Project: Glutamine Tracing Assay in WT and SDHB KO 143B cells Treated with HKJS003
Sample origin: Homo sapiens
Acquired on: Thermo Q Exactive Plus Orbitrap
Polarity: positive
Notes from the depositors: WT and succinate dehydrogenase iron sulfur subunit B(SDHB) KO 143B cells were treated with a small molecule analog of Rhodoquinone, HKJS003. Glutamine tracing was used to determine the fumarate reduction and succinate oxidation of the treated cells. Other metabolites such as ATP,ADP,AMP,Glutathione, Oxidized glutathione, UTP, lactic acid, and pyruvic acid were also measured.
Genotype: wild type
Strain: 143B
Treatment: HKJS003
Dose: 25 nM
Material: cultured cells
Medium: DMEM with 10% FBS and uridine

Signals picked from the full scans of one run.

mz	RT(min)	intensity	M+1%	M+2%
239.164	15.21	3.8e4	-	-
122.060	15.21	3.3e4	-	-
102.067	15.21	2.6e4	-	-
118.091	15.23	4.6e4	-	-
127.123	15.23	3.6e4	-	-
149.133	15.23	3.5e4	-	-
179.990	15.23	3.3e4	-	-
142.098	15.23	3.2e4	-	-
120.091	15.23	2.9e4	-	-
165.048	15.25	2.9e4	-	-
78.956	15.25	2.5e4	-	-
75.103	15.28	4.0e4	-	-
133.080	15.28	3.7e4	-	-
150.027	15.28	3.6e4	-	-
229.236	15.28	3.2e4	-	-
202.918	15.28	3.2e4	-	-
272.186	15.30	4.9e4	-	-
150.103	15.30	3.7e4	-	-
99.044	15.30	3.4e4	-	-
133.101	15.30	2.9e4	-	-
186.185	15.30	2.8e4	-	-
244.154	15.30	2.5e4	-	-
106.053	15.33	3.5e4	-	-
222.149	15.33	3.2e4	-	-
102.055	15.33	3.1e4	-	-
130.154	15.38	7.4e4	-	-
253.216	15.38	3.8e4	-	-
100.040	15.38	3.1e4	-	-
256.983	15.38	2.9e4	-	-
151.075	15.40	3.0e4	-	-
83.050	15.40	3.0e4	-	-
135.117	15.42	3.5e4	-	-
159.169	15.45	7.0e4	-	-
206.118	15.45	4.3e4	-	-
199.097	15.45	3.7e4	-	-
304.175	15.47	3.5e4	-	-
177.127	15.47	3.1e4	-	-
130.154	15.50	6.7e4	-	-
150.078	15.50	3.9e4	-	-
222.962	15.50	3.4e4	-	-
389.345	15.50	3.1e4	-	-
184.986	15.52	3.6e4	-	-
162.091	15.52	3.3e4	-	-
274.201	15.52	3.2e4	-	-
226.937	15.54	5.1e4	-	-
253.180	15.54	3.9e4	-	-
133.101	15.54	3.9e4	-	-
172.112	15.54	3.3e4	-	-
351.937	15.54	2.9e4	-	-
183.975	15.54	2.8e4	-	-
202.922	15.54	2.7e4	-	-
124.004	15.54	2.6e4	-	-
708.511	15.57	1.2e5	-	-
294.228	15.57	2.6e4	-	-
84.064	15.59	3.5e4	-	-
137.065	15.59	3.0e4	-	-
375.013	15.59	2.8e4	-	-
85.065	15.62	2.9e4	-	-
119.086	15.64	9.0e4	-	-
212.212	15.64	3.6e4	-	-
126.075	15.64	2.8e4	-	-
108.058	15.67	4.3e4	-	-
436.342	15.67	4.1e4	-	-
171.157	15.67	3.4e4	-	-
102.067	15.67	3.2e4	-	-
198.185	15.67	3.0e4	-	-
267.195	15.67	3.0e4	-	-
165.091	15.69	3.8e4	-	-
234.222	15.69	3.7e4	-	-
159.100	15.69	3.6e4	-	-
761.221	15.69	3.3e4	-	-
133.080	15.69	3.1e4	-	-
135.117	15.69	2.7e4	-	-
167.118	15.71	4.6e4	-	-
275.091	15.71	3.1e4	-	-
179.990	15.71	3.1e4	-	-
148.076	15.71	2.9e4	-	-
151.076	15.71	2.9e4	-	-
139.112	15.74	2.8e4	-	-
149.133	15.74	2.8e4	-	-
120.056	15.74	2.7e4	-	-
118.091	15.76	7.9e4	-	-
230.139	15.76	3.5e4	-	-
399.250	15.76	3.3e4	-	-
74.118	15.76	3.2e4	-	-
154.913	15.76	3.1e4	-	-
93.070	15.76	3.0e4	-	-
197.009	15.76	3.0e4	-	-
183.975	15.76	2.9e4	-	-
126.055	15.76	2.7e4	-	-
482.405	15.76	2.6e4	-	-
133.105	15.76	2.4e4	-	-
100.040	15.79	3.7e4	-	-
161.096	15.79	3.7e4	-	-
438.379	15.79	3.6e4	-	-
229.236	15.79	3.2e4	-	-
164.144	15.79	3.2e4	-	-
116.962	15.79	3.1e4	-	-
120.091	15.79	2.9e4	-	-
222.149	15.79	2.8e4	-	-
119.086	15.81	8.5e4	-	-
153.139	15.81	3.5e4	-	-
179.143	15.81	3.2e4	-	-
171.142	15.81	3.1e4	-	-
111.021	15.81	3.0e4	-	-
300.253	15.83	4.1e4	-	-
107.061	15.83	2.8e4	-	-
237.955	15.83	2.8e4	-	-
294.228	15.83	2.8e4	-	-
219.989	15.86	2.8e4	-	-
215.979	15.86	2.7e4	-	-
122.060	15.88	3.5e4	-	-
182.154	15.88	3.4e4	-	-
214.099	15.91	3.4e4	-	-
155.082	15.91	3.1e4	-	-
111.044	15.91	2.8e4	-	-
137.082	15.93	4.0e4	-	-
313.108	15.93	3.6e4	-	-
162.091	15.93	2.6e4	-	-
97.085	15.96	4.1e4	-	-
234.222	15.96	3.6e4	-	-
117.111	15.96	3.2e4	-	-
267.232	15.98	4.2e4	-	-
180.067	15.98	3.2e4	-	-
313.176	15.98	2.8e4	-	-
118.091	16.00	4.2e4	-	-
283.190	16.00	2.6e4	-	-
169.086	16.03	4.2e4	-	-
96.056	16.03	3.4e4	-	-
84.064	16.05	3.8e4	-	-
197.009	16.05	3.4e4	-	-
171.157	16.05	3.3e4	-	-
222.921	16.05	3.1e4	-	-
274.994	16.08	4.5e4	-	-
127.112	16.08	4.1e4	-	-
227.128	16.08	3.5e4	-	-
298.020	16.08	3.4e4	-	-
135.117	16.08	3.3e4	-	-
375.014	16.08	2.9e4	-	-
400.244	16.08	2.6e4	-	-
283.263	16.10	3.0e4	-	-
165.049	16.10	2.3e4	-	-
159.100	16.12	4.6e4	-	-
183.975	16.12	2.5e4	-	-
199.097	16.17	2.9e4	-	-
237.164	16.17	2.9e4	-	-
133.101	16.22	4.7e4	-	-
178.159	16.22	4.4e4	-	-
106.087	16.22	3.6e4	-	-
177.128	16.22	2.8e4	-	-
377.229	16.22	2.8e4	-	-
73.029	16.22	2.7e4	-	-
253.180	16.32	3.2e4	-	-
173.137	16.32	2.9e4	-	-
253.216	16.32	2.9e4	-	-
169.097	16.34	3.5e4	-	-
171.142	16.34	3.2e4	-	-
